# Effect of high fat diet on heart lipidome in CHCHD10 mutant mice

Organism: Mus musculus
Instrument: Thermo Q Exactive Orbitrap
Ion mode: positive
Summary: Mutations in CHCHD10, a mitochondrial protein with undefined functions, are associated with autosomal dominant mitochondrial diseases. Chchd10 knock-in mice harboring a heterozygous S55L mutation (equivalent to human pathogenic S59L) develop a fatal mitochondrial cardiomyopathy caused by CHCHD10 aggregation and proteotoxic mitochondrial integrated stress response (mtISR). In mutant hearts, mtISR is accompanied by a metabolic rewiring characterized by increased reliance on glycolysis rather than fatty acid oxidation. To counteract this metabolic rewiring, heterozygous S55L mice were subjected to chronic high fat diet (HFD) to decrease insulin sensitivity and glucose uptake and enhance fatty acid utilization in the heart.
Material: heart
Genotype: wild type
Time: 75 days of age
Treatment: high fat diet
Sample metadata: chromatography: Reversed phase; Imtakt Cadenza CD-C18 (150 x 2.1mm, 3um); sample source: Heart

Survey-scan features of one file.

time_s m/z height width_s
111 357.2493 7.1e6 7
118 348.9298 6.3e6 6
120 291.0695 7.7e6 7
121 307.0434 4.8e7 9
121 263.1458 1.5e7 7
197 376.2586 2.8e8 8
197 477.3790 1.6e8 11
197 393.2850 1.4e8 10
197 463.3632 5.3e7 10
197 436.3160 3.1e7 11
197 421.3163 1.5e7 8
198 449.3477 6.9e6 8
207 415.2107 1.8e7 8
207 460.2685 8.9e6 8
239 430.2737 4.5e7 9
267 361.2732 6.6e6 10
282 372.3103 7.5e6 9
298 416.3361 1.1e7 13
301 568.3388 6.6e8 8
301 590.3204 3.8e7 8
301 1135.6699 2.3e7 5
301 606.2944 1.6e7 8
301 1157.6517 6.2e6 6
303 398.3256 6.8e6 9
312 448.3412 1.1e7 8
314 544.3388 4.9e8 8
314 526.2919 1.2e8 8
314 1087.6697 1.6e7 6
314 1111.6696 1.5e7 7
314 582.2943 9.8e6 9
314 1069.6229 9.2e6 6
315 566.3206 2.2e7 9
315 548.2736 9.1e6 17
315 385.2728 6.0e6 8
317 442.3518 2.4e7 13
318 494.3231 1.3e7 13
320 424.3411 7.7e6 7
322 520.3391 2.3e8 8
322 542.3208 1.7e7 8
322 558.2947 6.8e6 8
324 570.3543 7.1e7 7
327 502.2920 3.3e7 7
334 520.3393 2.9e8 7
334 542.3208 3.6e7 7
334 558.2947 9.9e6 7
334 303.2313 6.5e6 7
341 546.3550 1.7e7 8
342 570.3548 4.9e7 8
343 478.2924 8.9e6 8
345 834.5994 6.2e6 5
347 424.3415 1.0e7 8
347 810.5994 7.6e6 5
353 400.3416 2.6e7 7
353 528.3080 9.4e6 8
356 496.3393 7.1e7 8
356 518.3213 6.5e6 8
361 426.3571 4.8e7 8
361 572.3704 1.9e7 9
364 444.3675 1.2e7 11
366 544.3368 2.3e7 7
366 560.3104 6.6e6 7
367 522.3546 2.5e8 8
368 1039.6674 6.9e6 6
369 1017.6856 2.2e7 7
370 496.3391 1.5e9 8
370 991.6700 1.3e8 7
370 518.3208 7.2e7 10
370 1013.6520 3.3e7 7
370 534.2945 2.1e7 10
372 470.3831 6.2e6 13
376 1024.7297 1.7e7 7
376 1046.7118 6.7e6 7
377 529.3984 5.0e8 8
377 551.3802 3.4e7 9
377 528.3924 3.2e7 9
377 1057.7894 1.1e7 6
377 567.3540 9.9e6 10
378 548.3701 1.8e7 8
378 1050.7455 1.4e7 7
379 522.3551 3.2e8 9
381 544.3365 2.5e7 9
381 560.3102 8.2e6 9
383 454.2922 2.8e7 8
390 487.3519 7.1e7 9
390 509.3339 1.2e7 8
392 480.3092 4.4e7 8
392 548.3705 1.5e7 8
392 502.2898 7.3e6 8
395 480.3442 9.4e7 8
395 502.3261 6.1e6 8
397 583.3236 1.4e7 8
397 601.3342 8.9e6 8
398 714.4679 7.5e6 7
400 654.3313 4.7e7 8
400 637.3048 4.1e7 8
400 682.3627 2.5e7 8
400 659.2862 6.5e6 8
400 675.2605 6.3e6 8
402 738.4249 7.9e6 8
405 482.3606 8.0e6 8
406 510.3554 1.1e7 8
414 438.2979 2.1e7 8
420 428.3735 1.7e7 8
423 464.3136 1.1e7 9
425 454.3891 1.8e7 10
427 298.3466 1.1e7 11
430 524.3713 2.7e7 9
431 284.3310 6.2e6 10
447 562.3260 2.2e7 13
448 524.3708 1.5e9 9
448 1047.7331 1.2e8 7
448 546.3521 8.0e7 13
448 1069.7150 3.7e7 9
451 547.3555 2.3e7 13
452 550.3858 6.8e6 8
457 784.5772 6.4e6 8
465 740.5507 1.1e7 8
468 482.3238 1.6e8 9
468 504.3055 2.6e7 11
468 963.6396 2.3e7 7
468 985.6214 9.4e6 8
468 520.2800 6.4e6 9
474 696.5251 1.5e7 8
483 652.4997 1.5e7 10
493 608.4736 1.1e7 9
502 885.3671 1.7e7 8
502 902.3937 1.4e7 8
504 564.4468 9.5e6 8
508 456.4047 6.0e6 10
509 466.3293 2.1e7 10
746 338.3412 4.7e7 11
746 675.6752 1.8e7 9
781 878.5681 1.3e7 12
810 778.5370 9.6e6 13
819 854.5677 3.1e7 12
824 804.5521 1.8e7 26
849 701.5572 2.1e7 12
849 754.5362 1.1e7 12
849 937.5264 6.9e6 16
851 868.5226 1.7e7 15
852 830.5672 1.1e9 13
852 852.5483 7.2e7 15
863 780.5518 2.8e7 16
863 876.5569 8.5e6 12
863 599.5020 8.4e6 12
863 881.5125 6.5e6 12
871 804.5520 2.3e7 12
871 902.5731 1.4e7 13
871 625.5178 1.0e7 13
871 907.5284 8.8e6 13
872 762.5057 9.0e6 11
876 730.5366 1.4e7 14
881 429.3719 7.7e6 13
885 792.5524 1.2e7 14
889 856.5827 1.6e7 13
892 806.5678 6.1e8 13
892 828.5489 4.5e7 14
892 844.5231 1.1e7 13
898 818.5665 6.3e6 16
901 832.5822 7.0e7 12
901 756.5522 2.6e7 25
902 780.5523 2.5e7 13
903 788.5210 8.4e7 13
904 810.5010 1.9e7 13
906 689.5579 1.9e7 12
919 804.5495 2.0e7 14
919 814.5724 7.2e6 13
921 782.5681 2.5e8 13
921 570.5463 1.7e7 12
921 852.5568 9.9e6 13
921 847.6016 9.4e6 13
925 768.5528 8.5e6 13
930 531.4072 1.1e7 24
930 575.5027 1.0e7 12
930 764.5427 7.0e6 11
931 719.5687 1.3e7 14
939 794.5678 7.0e6 17
941 1181.7506 6.0e6 13
942 764.5209 2.3e7 12
943 755.5552 2.8e7 14
944 858.5988 8.6e6 13
945 777.5359 6.6e6 13
947 756.5550 2.9e7 14
949 854.5646 9.1e6 8
951 744.5517 6.6e6 10
952 828.5490 6.1e7 27
952 844.5241 1.3e7 28
959 806.5679 5.5e9 15
962 806.4667 1.2e7 15
963 806.5052 3.1e7 15
963 759.5868 1.7e7 11
963 742.5614 7.3e6 11
964 570.5463 3.5e7 10
968 832.5827 6.1e8 13
968 928.5894 1.7e7 12
970 651.5336 1.3e7 12
970 740.5205 8.4e6 12
970 911.5605 6.6e6 12
972 854.5644 1.7e7 12
973 772.5262 2.6e7 10
980 706.5366 9.7e7 13
980 725.5551 4.8e7 9
980 741.5291 9.2e6 9
982 703.6383 6.9e6 10
985 703.5740 1.0e9 12
985 858.5986 3.9e7 12
986 858.5254 1.6e7 10
988 651.5340 7.5e6 12
989 836.5417 3.1e8 13
989 738.6457 2.3e8 13
989 732.5527 1.0e8 25
989 737.6400 9.6e6 14
993 804.5496 2.9e7 10
995 782.5684 4.3e9 14
997 782.6651 9.3e6 16
1002 808.5832 1.9e9 13
1002 904.5891 3.3e8 11
1002 627.5337 3.1e8 11
1002 887.5627 1.6e8 11
1002 729.5894 1.2e8 14
1003 820.5828 8.2e6 16
1004 808.5039 1.1e7 14
1005 764.5215 7.9e8 11
1005 623.5028 1.2e7 10
1005 909.5442 8.7e6 15
1006 786.5026 8.0e6 11
1006 653.5491 7.7e6 10
1008 834.5986 8.8e7 18
1008 930.6043 9.7e6 13
1010 649.5175 1.0e7 10
1010 748.5261 7.5e6 10
1011 790.5375 7.0e8 10
1011 812.5167 1.0e7 6
1015 790.5726 8.9e8 13
1015 758.6261 1.3e7 11
1017 758.5688 2.7e9 14
1017 780.5510 1.8e7 16
1020 863.5635 1.3e7 10
1021 812.5425 1.0e8 11
1021 603.5342 3.1e7 10
1021 880.5906 2.2e7 10
1023 577.5185 1.1e8 10
1023 820.5832 9.4e7 11
1023 766.5582 5.1e7 10
1023 749.5329 2.2e7 11
1024 784.5839 1.3e9 13
1024 816.5882 1.1e8 11
1024 838.5573 2.4e7 13
1026 816.5530 8.9e6 10
1026 771.5139 6.9e6 14
1032 796.5817 1.1e7 12
1033 705.5896 7.8e7 10
1035 762.5035 8.2e6 8
1035 814.5732 8.2e6 9
1036 792.5888 6.2e8 10
1036 740.5217 1.5e8 10
1038 788.5479 1.4e7 21
1040 818.6037 1.1e8 12
1040 603.5342 2.0e7 18
1040 830.5666 1.1e7 14
1040 860.6149 8.1e6 13
1041 808.5835 8.8e8 12
1041 720.5528 2.3e7 12
1042 766.5378 3.9e8 10
1043 625.5186 6.5e6 10
1044 753.6128 4.5e8 10
1044 752.6065 2.9e7 12
1044 788.5176 9.9e6 10
1046 834.5990 8.9e7 23
1046 717.5897 5.2e7 10
1047 792.5551 1.8e7 15
1047 906.6052 1.4e7 10
1047 889.5791 7.3e6 10
1048 766.5730 6.3e8 12
1048 746.5689 2.9e7 14
1048 629.5497 1.4e7 12
1051 814.5709 6.0e6 8
1053 804.5876 7.7e6 13
1054 796.5832 1.3e8 12
1056 716.5219 4.2e7 10
1056 822.5987 2.0e7 10
1058 770.5083 2.5e7 15
1058 743.6059 8.2e6 10
1059 748.5269 1.1e9 10
1059 607.5079 7.2e6 11
1061 778.5359 2.2e7 10
1061 747.6009 1.2e7 11
1062 742.5379 5.4e7 11
1062 838.5576 2.7e7 14
1065 774.5420 4.5e8 10
1065 814.5579 1.8e7 11
1066 796.5253 1.5e7 9
1067 768.5891 2.3e8 8
1067 742.5738 7.7e7 8
1069 794.6045 2.0e8 8
1069 772.5843 4.2e7 10
1069 804.5883 1.3e7 8
1071 820.6210 1.0e7 10
1072 810.5999 3.1e8 13
1073 860.6154 1.8e7 13
1076 834.5998 6.2e9 14
1078 766.5374 6.9e7 11
1078 834.5175 4.0e7 14
1078 834.5337 3.1e7 14
1080 536.1649 1.5e7 10
1080 550.6276 6.0e6 11
1081 711.5654 9.4e7 9
1081 872.5526 8.7e6 18
1082 792.5529 7.6e7 10
1082 856.5808 3.8e7 18
1087 792.5889 6.9e7 9
1087 744.5888 3.2e7 9
1087 508.5813 7.2e6 9
1088 724.5271 2.6e8 9
1088 770.6037 1.6e7 9
1088 754.5369 9.4e6 10
1088 746.5086 9.2e6 8
1089 756.5504 1.5e7 9
1089 822.5987 6.4e6 10
1092 734.5688 1.8e9 9
1092 840.5734 3.9e7 11
1092 772.5243 7.5e6 9
1093 750.5424 2.1e8 9
1094 782.5660 2.3e7 11
1095 760.5841 3.3e9 11
1096 731.6055 4.8e8 11
1096 513.5367 7.9e7 10
1097 531.5473 4.3e7 11
1097 776.5579 2.1e7 13
1102 810.5998 6.5e9 13
1102 832.5806 2.4e7 11
1104 810.6620 3.1e7 10
1105 836.6145 6.5e8 11
1108 768.5532 1.8e7 11
1108 818.5679 9.7e6 13
1110 792.5531 2.5e9 10
1110 757.6212 1.3e8 10
1110 651.5341 3.8e7 10
1110 762.5426 1.9e7 10
1110 700.5270 1.5e7 11
1111 814.5338 1.8e7 15
1111 752.5583 1.4e7 13
1112 783.6380 6.9e6 9
1113 790.5584 5.0e7 11
1113 726.5429 1.3e7 9
1115 809.6502 8.9e6 8
1117 818.6039 1.1e8 10
1117 794.6032 5.2e7 11
1117 605.5496 9.6e6 10
1118 786.6000 3.6e9 11
1118 748.5829 8.9e6 13
1120 848.6150 2.8e7 10
1121 808.5809 3.5e7 13
1124 750.5425 5.8e7 10
1125 824.5547 6.2e6 12
1127 824.6145 9.5e6 15
1128 776.5576 1.3e7 12
1128 682.5395 1.0e7 9
1129 862.6302 7.4e7 9
1129 718.5374 3.5e7 10
1133 820.6200 7.0e7 13
1133 796.6192 5.5e7 13
1133 627.5338 3.3e7 9
1134 768.5529 1.9e9 11
1134 869.6710 6.6e6 10
1135 836.6148 1.2e9 10
1135 794.5679 1.0e8 11
1135 733.6209 3.0e7 13
1135 790.5321 1.9e7 17
1136 738.5431 7.6e6 10
1139 812.6148 7.0e8 12
1139 718.5736 7.1e7 10
1139 748.5841 2.6e7 10
1141 774.5996 1.0e8 13
1142 744.5890 1.8e8 10
1142 794.6043 1.0e8 12
1142 858.5964 6.1e6 16
1143 745.6214 7.1e7 12
1146 824.6146 4.3e7 10
1146 792.6267 1.0e7 10
1146 766.5352 6.3e6 9
1148 744.5535 2.0e8 9
1149 538.5190 5.1e7 10
1149 802.5735 2.0e7 10
1150 520.5085 8.5e7 9
1150 782.5677 1.5e7 11
1150 806.5678 9.6e6 11
1151 776.5581 1.1e9 10
1151 752.5582 9.3e7 9
1151 720.5895 7.0e7 10
1151 635.5390 6.1e6 10
1152 746.6047 1.4e8 12
1152 771.6373 2.7e7 9
1152 658.5398 1.1e7 10
1155 798.5395 2.7e7 14
1157 796.6199 6.4e7 12
1157 800.6151 2.3e7 15
1157 684.5557 6.6e6 10
1158 770.6052 1.4e7 13
1159 610.1836 3.2e7 9
